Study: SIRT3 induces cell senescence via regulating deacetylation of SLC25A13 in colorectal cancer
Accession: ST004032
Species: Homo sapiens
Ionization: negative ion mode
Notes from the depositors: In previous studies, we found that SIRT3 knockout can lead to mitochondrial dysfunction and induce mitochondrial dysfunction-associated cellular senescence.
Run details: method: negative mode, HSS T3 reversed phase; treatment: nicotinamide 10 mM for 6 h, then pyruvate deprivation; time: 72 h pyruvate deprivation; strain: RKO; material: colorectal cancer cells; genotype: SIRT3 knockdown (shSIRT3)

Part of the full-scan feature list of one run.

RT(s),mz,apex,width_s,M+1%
489,273.072,1.3e6,4,-
489,351.004,1.2e6,4,-
489,330.093,1.2e6,5,-
489,84.949,1.1e6,7,-
489,265.093,1.0e6,4,-
489,288.084,9.5e5,4,-
489,156.065,7.8e5,186,-
489,643.166,6.9e5,4,-
489,447.208,6.8e5,5,-
489,420.143,6.2e5,4,-
489,147.043,6.2e5,4,-
489,232.058,6.0e5,4,-
489,379.099,5.5e5,8,-
489,230.066,4.6e5,7,-
489,323.123,4.3e5,9,-
489,394.126,3.9e5,8,-
489,231.043,3.8e5,6,-
489,291.082,3.1e5,4,-
489,143.044,3.0e5,7,-
489,511.115,3.0e5,6,-
489,146.044,2.8e5,39,-
490,686.139,2.2e6,6,27
490,303.155,1.6e6,4,-
490,316.150,1.6e6,9,-
490,438.099,1.5e6,4,-
490,386.004,1.4e6,4,-
490,114.384,1.3e6,3,-
490,344.145,1.3e6,3,-
490,281.106,1.2e6,4,-
490,327.084,1.1e6,4,-
490,291.101,9.7e5,4,-
490,114.381,8.6e5,3,-
490,226.071,8.3e5,5,-
490,417.107,7.7e5,7,-
490,577.117,7.2e5,3,-
490,331.150,7.1e5,4,-
490,342.166,6.9e5,5,-
490,206.081,6.3e5,4,-
490,308.993,5.0e5,5,-
490,356.181,4.9e5,4,-
